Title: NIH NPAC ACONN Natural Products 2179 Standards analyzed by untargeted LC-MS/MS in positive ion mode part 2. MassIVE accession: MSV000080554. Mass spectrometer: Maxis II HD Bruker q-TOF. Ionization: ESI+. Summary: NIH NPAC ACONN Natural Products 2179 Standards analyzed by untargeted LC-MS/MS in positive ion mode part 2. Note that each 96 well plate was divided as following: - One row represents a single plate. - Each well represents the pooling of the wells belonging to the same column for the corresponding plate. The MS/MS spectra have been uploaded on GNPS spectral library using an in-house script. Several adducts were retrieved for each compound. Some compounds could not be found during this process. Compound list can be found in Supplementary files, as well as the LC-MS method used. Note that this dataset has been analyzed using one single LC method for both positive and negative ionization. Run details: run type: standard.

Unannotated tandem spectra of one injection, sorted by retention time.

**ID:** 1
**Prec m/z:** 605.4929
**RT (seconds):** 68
mz	INTENSITY
137.923	22
150.951	9
152.947	57
153.946	12
155.934	24
170.958	89
188.967	12
247.933	7
545.431	7
545.489	100
545.989	19
565.969	12
566.490	7
575.489	27

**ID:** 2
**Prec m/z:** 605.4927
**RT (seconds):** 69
mz	INTENSITY
150.959	7
152.948	60
155.931	9
170.958	100
172.955	7
188.969	20
247.931	12
544.488	11
545.489	87
545.990	22
546.485	12
565.963	14
575.492	27
575.988	7

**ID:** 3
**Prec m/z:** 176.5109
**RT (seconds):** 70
mz	INTENSITY
76.998	9
77.987	3
86.003	31
86.993	11
87.995	3
95.009	100
96.002	13
97.007	3
104.015	54
105.015	3
107.000	3
116.007	22
125.012	16
146.008	9

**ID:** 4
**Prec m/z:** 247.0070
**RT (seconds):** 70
mz	INTENSITY
90.902	13
108.916	9
125.001	17
125.977	8
140.998	26
143.013	44
143.983	34
153.895	23
159.008	100
168.916	14
168.993	35
171.905	53
186.929	48
187.002	56

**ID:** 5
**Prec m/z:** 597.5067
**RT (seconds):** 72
mz	INTENSITY
136.975	9
154.988	10
172.996	11
395.485	8
433.949	8
451.491	9
453.972	9
498.498	10
519.488	28
519.992	8
528.497	100
529.002	9
529.992	7
537.502	19

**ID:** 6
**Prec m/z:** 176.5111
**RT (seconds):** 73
mz	INTENSITY
76.998	4
77.988	3
86.003	31
86.992	11
95.009	100
96.000	13
104.014	40
105.012	4
106.999	3
116.007	40
118.001	3
125.012	11
137.004	4
146.008	16

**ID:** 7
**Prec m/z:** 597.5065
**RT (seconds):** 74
mz	INTENSITY
95.012	7
154.986	12
170.951	7
173.001	15
247.925	8
454.929	9
472.496	7
519.498	25
528.494	100
529.003	23
529.505	10
537.496	18
546.493	10
565.956	15

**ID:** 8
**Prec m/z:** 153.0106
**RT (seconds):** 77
mz	INTENSITY
78.995	45
90.982	17
97.009	100
101.018	15
104.951	14
104.997	15
110.018	48
118.014	15
120.990	14
122.974	15
123.010	39
138.999	20
141.017	66
141.985	13

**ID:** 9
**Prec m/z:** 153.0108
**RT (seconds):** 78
mz	INTENSITY
78.996	53
79.020	12
88.964	6
90.980	10
97.008	100
99.009	7
101.011	12
104.998	9
110.019	29
115.020	10
123.009	33
139.003	6
140.981	29
141.017	11

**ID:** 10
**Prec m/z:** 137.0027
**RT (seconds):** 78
mz	INTENSITY
77.986	47
86.004	13
86.971	3
86.991	67
87.993	5
95.010	76
95.999	100
97.006	12
99.006	8
104.017	38
108.001	5
116.007	16
116.994	3
125.015	5

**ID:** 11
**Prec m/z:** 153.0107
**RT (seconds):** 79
mz	INTENSITY
78.996	38
79.018	10
96.992	13
97.007	100
101.015	27
104.996	25
108.988	14
109.012	13
110.019	16
118.018	19
123.012	27
140.984	14
141.017	14
142.997	9

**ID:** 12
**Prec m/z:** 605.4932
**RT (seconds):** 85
mz	INTENSITY
137.924	12
152.948	68
155.934	29
168.964	14
170.958	100
173.944	13
188.969	19
247.935	17
319.936	10
536.478	10
545.488	95
545.987	39
565.961	15
566.498	10

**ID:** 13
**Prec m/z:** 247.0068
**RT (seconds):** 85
mz	INTENSITY
90.903	18
97.008	11
99.003	8
125.002	25
140.996	24
143.013	39
143.984	35
153.895	15
159.008	100
168.915	15
168.993	33
171.907	40
186.928	39
187.004	79

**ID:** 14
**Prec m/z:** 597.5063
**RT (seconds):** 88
mz	INTENSITY
136.973	7
152.945	7
172.998	9
507.503	11
509.994	6
519.497	13
519.985	6
528.493	100
528.998	25
529.528	6
537.501	21
545.491	7
545.971	10
565.975	9

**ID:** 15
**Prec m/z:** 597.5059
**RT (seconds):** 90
mz	INTENSITY
154.987	11
173.001	10
442.481	9
451.499	8
507.503	10
519.494	22
519.987	11
528.358	11
528.499	100
529.015	21
529.504	9
537.492	19
565.962	15
566.952	12

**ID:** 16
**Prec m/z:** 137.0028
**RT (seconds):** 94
mz	INTENSITY
76.999	7
77.987	17
86.004	36
86.992	86
93.971	6
95.010	100
95.871	7
95.998	58
97.005	27
102.957	10
104.016	61
105.004	20
116.008	24
118.994	7

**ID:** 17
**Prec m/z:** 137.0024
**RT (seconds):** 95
mz	INTENSITY
77.987	5
86.002	14
86.994	65
87.999	12
95.009	100
96.000	78
97.007	9
99.006	7
99.994	6
104.014	68
105.004	14
107.991	7
116.006	34
125.010	8

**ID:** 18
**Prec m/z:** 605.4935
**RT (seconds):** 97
mz	INTENSITY
123.993	8
144.989	7
152.948	37
155.936	18
170.958	100
172.959	8
173.944	7
188.969	18
247.936	9
545.488	76
545.989	23
565.956	8
566.485	10
575.491	9

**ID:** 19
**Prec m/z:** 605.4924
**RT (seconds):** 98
mz	INTENSITY
123.996	8
137.927	12
152.947	45
155.934	21
170.959	100
173.945	7
188.968	15
247.932	8
321.932	8
545.486	87
545.984	21
546.483	15
566.489	11
575.493	16

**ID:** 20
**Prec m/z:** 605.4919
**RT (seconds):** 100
mz	INTENSITY
152.947	54
155.935	16
170.958	100
171.957	8
172.952	14
188.969	20
453.958	8
536.486	13
544.494	9
545.489	89
545.986	12
565.958	8
566.481	9
575.484	20

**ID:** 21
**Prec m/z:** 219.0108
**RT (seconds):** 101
mz	INTENSITY
79.023	4
96.126	4
99.003	8
106.011	4
125.974	3
134.957	5
140.998	8
143.984	42
145.979	5
157.012	3
158.954	13
159.007	100
163.991	6
201.001	6

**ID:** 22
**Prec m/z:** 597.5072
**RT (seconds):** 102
mz	INTENSITY
136.976	7
152.947	7
170.961	11
247.931	8
250.915	7
395.485	10
472.495	8
498.499	9
507.501	7
519.493	22
528.500	100
528.992	14
537.494	7
565.967	7

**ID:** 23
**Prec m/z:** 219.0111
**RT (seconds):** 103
mz	INTENSITY
78.996	5
97.005	6
99.005	5
103.063	3
125.970	7
140.998	26
141.978	5
143.934	6
143.984	50
152.976	4
158.960	9
159.008	100
161.993	6
200.998	8

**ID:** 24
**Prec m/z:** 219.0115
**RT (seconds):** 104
mz	INTENSITY
97.007	17
99.002	7
110.990	11
122.987	9
125.973	13
134.957	8
140.998	10
143.932	10
143.986	51
145.978	10
158.957	18
159.008	100
160.981	8
161.995	6

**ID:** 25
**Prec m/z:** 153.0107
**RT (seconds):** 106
mz	INTENSITY
78.997	9
88.994	19
90.980	10
97.007	100
101.014	12
105.000	12
109.011	31
110.020	13
118.018	28
123.008	25
139.000	13
140.978	15
141.018	29
141.989	15

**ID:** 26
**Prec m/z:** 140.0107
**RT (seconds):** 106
mz	INTENSITY
78.996	31
80.987	18
97.008	100
98.012	9
99.005	54
101.994	8
105.966	8
108.073	7
118.016	21
119.015	13
122.986	12
124.966	30
127.951	8
127.987	17

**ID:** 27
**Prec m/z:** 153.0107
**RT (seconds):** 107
mz	INTENSITY
78.995	26
79.021	7
97.008	100
101.014	13
104.959	8
104.997	7
108.989	17
109.011	8
118.019	13
122.970	8
123.011	13
139.002	11
140.980	18
141.018	20

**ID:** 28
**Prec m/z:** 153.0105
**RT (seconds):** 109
mz	INTENSITY
78.996	18
79.018	11
88.983	13
97.008	100
101.012	16
109.011	16
110.019	29
118.016	25
123.008	26
132.015	19
138.999	17
140.982	23
141.017	11
141.987	19

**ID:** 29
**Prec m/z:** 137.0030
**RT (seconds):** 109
mz	INTENSITY
74.976	6
76.997	12
77.987	10
84.097	5
86.004	33
86.991	99
87.929	13
95.009	100
95.999	93
97.009	9
104.014	37
107.019	7
108.009	9
116.007	36

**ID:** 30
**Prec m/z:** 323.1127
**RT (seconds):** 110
mz	INTENSITY
88.953	5
159.009	6
166.963	4
167.924	5
168.919	18
171.906	10
171.969	6
174.981	4
186.927	12
189.912	6
200.928	4
202.002	4
218.979	4
323.111	100

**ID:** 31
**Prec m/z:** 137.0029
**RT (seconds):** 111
mz	INTENSITY
71.005	4
77.987	8
86.003	35
86.964	8
86.993	85
87.935	6
88.917	7
88.939	4
95.010	100
95.998	54
97.005	13
102.951	5
104.013	36
116.004	13

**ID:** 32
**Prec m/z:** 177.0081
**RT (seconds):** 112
mz	INTENSITY
86.004	29
86.997	13
87.996	6
91.053	5
95.009	100
96.006	27
97.000	11
104.014	39
105.012	13
116.007	27
117.003	11
118.000	6
125.012	6
147.004	5

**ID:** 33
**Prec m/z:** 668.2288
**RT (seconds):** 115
mz	INTENSITY
85.026	9
115.038	8
121.065	25
122.070	8
179.046	10
237.035	19
339.075	27
357.087	45
358.095	8
383.109	11
386.123	20
452.145	100
453.144	12
471.121	14

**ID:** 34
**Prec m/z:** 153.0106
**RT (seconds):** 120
mz	INTENSITY
78.998	50
79.020	27
93.990	25
95.997	28
97.006	86
101.015	100
110.023	21
118.016	86
120.990	18
122.968	21
123.010	47
139.003	54
140.978	22
141.018	50

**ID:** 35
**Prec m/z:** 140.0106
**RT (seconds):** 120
mz	INTENSITY
74.948	28
78.996	92
79.020	38
88.990	86
97.010	50
98.987	31
99.004	100
101.004	61
104.959	27
110.999	34
115.008	38
122.970	25
124.968	37
131.997	54

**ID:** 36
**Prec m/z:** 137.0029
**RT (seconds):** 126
mz	INTENSITY
69.966	6
76.998	8
77.988	18
86.003	26
86.993	55
87.990	4
95.009	84
95.062	5
95.999	100
97.003	13
104.015	40
107.037	4
109.989	5
116.005	8

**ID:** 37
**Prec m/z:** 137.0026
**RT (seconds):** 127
mz	INTENSITY
77.987	14
86.005	33
86.993	100
87.927	4
95.009	79
95.999	65
97.004	25
102.956	6
104.013	82
109.021	4
109.990	5
116.005	15
120.004	5
125.010	7

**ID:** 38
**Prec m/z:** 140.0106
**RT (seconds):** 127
mz	INTENSITY
78.992	18
79.021	12
80.992	11
97.010	100
99.003	62
103.996	15
106.952	12
108.997	15
109.013	10
122.969	21
123.973	13
125.000	9
125.962	28
125.971	25

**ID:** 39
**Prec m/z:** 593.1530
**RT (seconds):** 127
mz	INTENSITY
287.053	4
313.035	100
314.038	21
331.047	6
339.052	9
353.069	4
381.064	18
393.063	4
411.072	13
413.084	9
429.015	3
429.082	28
430.073	4
447.090	3

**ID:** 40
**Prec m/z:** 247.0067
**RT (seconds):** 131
mz	INTENSITY
90.905	16
108.914	13
125.001	16
140.997	17
143.011	48
143.986	23
153.894	26
159.008	100
168.918	41
168.992	27
171.905	52
186.930	77
187.004	60
189.914	13

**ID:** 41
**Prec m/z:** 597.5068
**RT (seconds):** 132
mz	INTENSITY
136.973	9
154.984	11
287.056	43
288.060	48
289.060	10
395.483	10
442.492	11
451.502	10
519.489	35
524.923	8
528.496	100
529.019	10
537.502	20
545.951	9

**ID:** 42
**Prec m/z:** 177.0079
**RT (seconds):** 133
mz	INTENSITY
86.003	34
86.995	18
87.998	11
95.009	100
96.006	27
97.005	11
104.015	68
105.012	11
116.006	40
117.005	20
118.000	13
125.010	15
126.009	10
147.007	14

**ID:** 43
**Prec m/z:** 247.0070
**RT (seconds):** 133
mz	INTENSITY
90.904	22
108.915	5
125.002	17
140.998	23
143.013	34
143.984	31
153.894	32
159.008	100
168.918	30
168.992	25
171.906	47
186.929	67
187.004	49
189.915	8

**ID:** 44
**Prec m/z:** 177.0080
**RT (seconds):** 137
mz	INTENSITY
76.997	9
77.991	8
86.003	31
86.996	16
95.009	100
96.007	30
97.005	19
104.015	55
105.011	10
116.007	28
117.004	11
118.001	7
125.011	14
147.006	7

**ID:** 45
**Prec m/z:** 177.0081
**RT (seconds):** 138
mz	INTENSITY
86.003	37
86.999	25
95.009	100
96.005	41
97.006	19
104.015	56
105.014	13
108.995	13
116.007	16
117.005	21
118.002	19
125.012	16
126.011	17
146.009	12

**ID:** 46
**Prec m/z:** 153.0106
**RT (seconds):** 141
mz	INTENSITY
78.997	49
90.948	31
97.007	100
101.014	60
104.995	32
109.012	43
110.020	36
118.018	55
123.009	36
139.001	34
140.981	38
141.018	49
141.987	28
143.000	40

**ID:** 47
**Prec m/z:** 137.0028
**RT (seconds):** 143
mz	INTENSITY
71.008	6
76.997	6
77.987	26
86.004	28
86.993	97
87.929	5
87.990	12
95.009	100
95.963	6
95.999	77
97.003	14
104.015	46
116.006	16
125.011	26

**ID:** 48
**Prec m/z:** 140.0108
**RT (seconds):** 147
mz	INTENSITY
78.996	37
80.989	12
88.991	23
93.985	5
97.007	100
98.977	7
99.004	86
100.963	6
107.963	7
108.982	7
117.016	30
119.018	9
124.964	12
137.945	5

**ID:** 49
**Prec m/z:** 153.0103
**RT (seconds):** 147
mz	INTENSITY
78.996	57
90.979	10
97.008	100
101.015	37
110.022	47
114.002	11
114.992	9
115.020	12
118.017	47
123.007	29
132.018	16
140.981	16
141.017	71
141.988	11

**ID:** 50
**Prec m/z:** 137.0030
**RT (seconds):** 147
mz	INTENSITY
77.987	26
78.989	4
86.002	28
86.993	88
87.997	14
94.968	4
95.009	100
95.998	76
97.005	11
98.005	4
99.005	5
104.014	37
116.005	15
125.012	7

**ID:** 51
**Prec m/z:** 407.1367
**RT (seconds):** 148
mz	INTENSITY
79.054	6
81.017	6
82.062	25
85.031	6
105.032	11
114.091	21
135.082	6
156.102	100
157.108	13
179.069	9
225.079	5
282.089	7
334.202	70
335.203	11

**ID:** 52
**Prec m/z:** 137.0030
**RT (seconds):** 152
mz	INTENSITY
76.999	5
77.988	17
78.980	4
86.005	5
86.993	80
87.929	5
95.010	100
95.070	2
95.998	38
99.006	4
104.014	30
108.010	2
116.007	13
125.007	6

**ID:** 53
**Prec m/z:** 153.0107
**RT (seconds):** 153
mz	INTENSITY
78.996	33
92.004	6
97.008	100
101.015	26
108.989	18
109.010	8
110.018	24
123.119	8
132.015	7
133.006	7
139.006	13
140.983	12
141.016	12
141.987	10

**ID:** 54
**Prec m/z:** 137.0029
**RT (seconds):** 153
mz	INTENSITY
76.996	8
77.975	10
77.988	25
86.003	67
86.992	85
95.009	71
95.999	100
96.986	10
97.006	17
104.015	83
107.003	10
116.006	33
120.965	14
125.013	7

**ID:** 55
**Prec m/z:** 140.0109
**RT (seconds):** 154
mz	INTENSITY
78.997	61
79.020	20
88.993	22
90.988	17
96.972	16
97.007	77
99.002	100
106.971	16
108.993	15
109.973	21
120.030	15
122.081	18
124.967	53
125.974	18

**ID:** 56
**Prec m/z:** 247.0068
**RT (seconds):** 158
mz	INTENSITY
90.903	17
108.914	14
125.002	23
140.996	14
143.014	50
143.984	37
153.896	21
159.008	100
168.919	38
168.992	35
171.906	41
186.928	60
187.002	91
204.940	12

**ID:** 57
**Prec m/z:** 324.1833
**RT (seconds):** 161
mz	INTENSITY
105.070	28
107.082	16
117.070	22
143.008	16
145.103	28
159.008	17
168.919	21
186.931	43
187.004	29
201.126	17
219.136	14
247.136	18
265.146	71
324.179	100

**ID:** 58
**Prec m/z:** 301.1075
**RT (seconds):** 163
mz	INTENSITY
95.088	11
105.073	6
132.092	6
136.937	11
155.029	6
157.071	6
157.102	6
170.066	6
179.954	8
180.986	10
197.088	6
241.160	10
283.208	8
301.105	100

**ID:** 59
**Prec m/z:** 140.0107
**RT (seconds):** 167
mz	INTENSITY
80.990	16
88.972	7
94.971	6
97.007	100
99.004	33
101.007	10
110.011	6
117.017	15
118.990	15
119.017	12
124.966	33
125.005	18
125.971	7
127.952	6

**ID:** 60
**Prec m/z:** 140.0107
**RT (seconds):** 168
mz	INTENSITY
78.994	15
79.021	10
95.990	12
97.007	85
99.003	100
106.989	11
110.010	18
117.013	10
119.014	14
120.984	11
124.969	26
125.007	10
127.972	16
131.996	14

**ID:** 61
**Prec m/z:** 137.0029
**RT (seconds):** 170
mz	INTENSITY
76.998	5
77.987	32
86.003	29
86.992	58
87.927	4
87.993	6
95.009	100
95.062	3
95.999	57
97.002	7
102.950	4
104.015	56
116.006	16
125.013	8

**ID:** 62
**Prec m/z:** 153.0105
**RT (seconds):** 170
mz	INTENSITY
74.930	36
88.993	11
97.007	100
101.014	20
109.012	44
110.021	48
114.001	16
118.017	21
122.969	29
123.007	28
140.980	59
141.017	34
141.989	30
150.965	25

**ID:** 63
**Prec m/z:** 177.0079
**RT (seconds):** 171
mz	INTENSITY
86.002	26
86.995	17
95.009	100
96.005	34
97.005	8
104.015	58
105.013	16
116.006	22
117.004	13
118.002	12
125.011	13
126.010	8
146.008	12
147.006	8

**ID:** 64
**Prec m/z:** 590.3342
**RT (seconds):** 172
mz	INTENSITY
86.059	21
88.075	3
157.019	2
294.165	2
308.190	3
338.197	100
339.199	23
590.335	38

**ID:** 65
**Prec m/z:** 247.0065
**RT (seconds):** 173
mz	INTENSITY
90.904	11
108.915	13
125.972	14
140.996	14
143.013	42
143.983	41
153.895	36
159.008	100
168.919	19
168.991	30
171.905	67
186.928	72
187.003	80
189.915	27

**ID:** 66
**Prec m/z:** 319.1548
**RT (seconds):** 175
mz	INTENSITY
84.959	32
102.969	13
109.104	4
140.012	4
152.991	4
162.975	57
166.980	4
180.985	46
198.994	14
200.009	7
240.987	28
258.990	5
284.197	7
319.151	100

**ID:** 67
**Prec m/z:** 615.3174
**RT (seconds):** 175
mz	INTENSITY
154.987	2
265.156	2
281.160	3
319.151	100
320.158	15
321.166	22

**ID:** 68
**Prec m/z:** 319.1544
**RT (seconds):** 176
mz	INTENSITY
84.959	48
91.054	4
102.970	12
119.960	6
120.979	10
138.990	6
152.987	5
162.974	38
163.986	4
180.984	61
189.090	12
198.993	13
240.989	14
319.152	100

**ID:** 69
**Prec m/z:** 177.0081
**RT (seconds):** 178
mz	INTENSITY
86.003	31
86.995	10
95.009	100
96.007	31
97.005	11
104.015	47
105.013	13
107.002	6
116.007	26
117.004	18
118.001	10
125.012	10
126.010	11
147.006	7

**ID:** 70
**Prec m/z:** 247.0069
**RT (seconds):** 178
mz	INTENSITY
90.903	24
125.001	18
142.031	17
143.013	56
143.985	39
153.895	47
159.009	100
168.918	43
168.991	20
171.905	73
186.928	89
187.002	83
189.916	33
204.937	14

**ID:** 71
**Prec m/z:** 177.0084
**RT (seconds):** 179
mz	INTENSITY
86.002	31
86.996	19
87.996	8
95.009	100
96.005	20
97.004	11
104.015	44
105.013	12
108.995	9
116.006	25
117.004	16
118.001	8
125.012	14
146.009	7

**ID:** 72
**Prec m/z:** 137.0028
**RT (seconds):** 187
mz	INTENSITY
76.995	7
77.987	25
86.002	42
86.992	92
87.994	5
95.009	100
96.000	88
97.005	13
102.953	6
104.014	55
107.000	3
109.004	3
116.006	10
125.011	10

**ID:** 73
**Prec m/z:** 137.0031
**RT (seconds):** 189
mz	INTENSITY
77.987	17
78.996	4
85.988	3
86.004	13
86.993	74
87.921	3
88.000	5
94.979	3
95.010	70
95.999	100
97.002	13
104.014	54
107.001	6
116.005	21

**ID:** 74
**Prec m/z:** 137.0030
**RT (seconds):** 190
mz	INTENSITY
77.987	21
86.002	27
86.992	65
87.015	4
95.009	100
95.999	88
97.002	7
104.015	42
105.012	3
107.001	3
108.009	4
108.964	3
116.007	13
125.012	8

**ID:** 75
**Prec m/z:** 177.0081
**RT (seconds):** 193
mz	INTENSITY
76.996	11
86.002	30
86.993	14
95.009	100
96.007	29
97.006	11
104.014	47
105.013	13
116.006	26
117.004	16
117.999	8
125.012	10
146.008	6
147.005	17

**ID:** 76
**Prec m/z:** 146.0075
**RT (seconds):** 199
mz	INTENSITY
70.957	21
72.936	10
86.006	27
86.992	36
87.996	13
90.947	16
95.010	100
96.002	27
97.007	11
104.016	44
108.010	18
111.983	9
116.006	21
136.946	9

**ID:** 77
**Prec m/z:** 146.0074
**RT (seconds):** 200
mz	INTENSITY
72.936	18
86.005	30
86.993	35
87.913	9
90.947	10
95.009	100
95.998	65
100.987	7
104.015	63
107.988	6
109.989	18
116.007	6
116.912	12
123.913	6

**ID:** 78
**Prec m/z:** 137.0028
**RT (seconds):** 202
mz	INTENSITY
76.995	4
77.987	26
86.002	22
86.992	83
87.994	9
95.009	100
95.999	81
99.006	10
100.986	4
101.995	4
104.014	40
116.007	20
118.992	4
125.010	5

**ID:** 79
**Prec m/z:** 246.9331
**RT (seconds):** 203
mz	INTENSITY
90.905	12
125.001	19
140.998	11
143.013	33
143.986	28
153.895	33
159.008	97
168.920	38
168.994	17
171.906	62
186.930	100
187.002	33
189.914	23
204.937	7

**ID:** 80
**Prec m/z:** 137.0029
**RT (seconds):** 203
mz	INTENSITY
76.999	4
77.973	6
77.987	23
86.004	22
86.993	83
95.009	100
95.999	73
97.003	6
99.003	4
104.015	43
106.001	3
116.004	6
120.966	7
125.012	4

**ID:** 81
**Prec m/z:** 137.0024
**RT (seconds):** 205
mz	INTENSITY
77.001	14
77.987	23
78.015	5
86.003	23
86.993	82
87.929	4
87.996	10
95.010	100
95.999	75
97.002	4
104.015	65
105.012	7
109.002	5
116.006	16

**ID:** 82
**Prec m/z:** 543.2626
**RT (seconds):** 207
mz	INTENSITY
99.044	32
121.066	27
207.100	33
215.107	36
233.120	30
261.113	45
279.128	100
317.138	36
359.147	33
377.155	31
479.245	33
497.260	32
525.250	61
543.257	56

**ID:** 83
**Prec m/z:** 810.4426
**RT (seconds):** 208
mz	INTENSITY
152.944	3
306.172	13
307.179	4
308.188	46
309.196	9
558.309	100
559.312	31
560.313	6
810.451	36

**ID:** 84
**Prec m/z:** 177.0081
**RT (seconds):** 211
mz	INTENSITY
86.004	41
86.994	16
91.053	6
95.010	100
96.007	39
104.015	64
105.015	20
108.994	10
116.005	20
117.005	17
118.002	12
125.012	15
146.009	11
147.008	17

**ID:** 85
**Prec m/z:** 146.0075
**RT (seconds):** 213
mz	INTENSITY
72.937	39
77.989	22
86.005	62
86.997	87
88.914	22
95.011	100
95.997	44
96.996	17
104.014	42
108.959	58
116.006	15
116.910	39
125.010	14
138.961	24

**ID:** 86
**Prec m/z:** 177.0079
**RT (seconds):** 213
mz	INTENSITY
86.003	24
86.993	15
87.993	7
95.010	100
96.006	16
97.000	9
104.015	57
105.012	7
116.006	19
117.004	14
118.002	11
126.011	11
146.005	7
147.006	11

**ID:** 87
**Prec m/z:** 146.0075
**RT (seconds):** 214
mz	INTENSITY
70.957	17
71.932	17
77.883	12
86.992	40
87.008	23
90.950	12
95.011	100
95.998	57
100.944	12
104.015	45
108.960	17
116.911	11
128.970	19
134.919	27

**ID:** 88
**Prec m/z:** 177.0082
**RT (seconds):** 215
mz	INTENSITY
86.003	43
86.996	18
95.009	100
96.006	32
104.015	42
105.012	10
106.010	8
107.000	8
116.006	22
117.005	11
117.998	8
125.012	15
126.008	10
147.008	17

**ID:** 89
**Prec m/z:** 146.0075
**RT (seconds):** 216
mz	INTENSITY
73.926	13
77.988	16
78.011	15
78.978	15
86.003	32
86.992	59
90.949	22
95.010	100
95.997	42
104.014	30
116.005	26
118.904	13
134.922	14
136.913	15

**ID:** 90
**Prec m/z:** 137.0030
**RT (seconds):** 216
mz	INTENSITY
77.986	12
86.003	15
86.992	86
87.998	14
95.010	100
95.997	82
97.006	6
99.003	10
104.015	43
105.003	6
116.006	33
116.995	10
118.951	7
125.010	10

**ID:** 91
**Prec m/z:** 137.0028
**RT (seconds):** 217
mz	INTENSITY
77.986	14
86.003	35
86.993	81
87.924	5
87.999	4
88.884	5
95.008	100
95.999	99
101.998	5
102.954	12
104.014	38
107.006	4
116.004	21
120.965	8
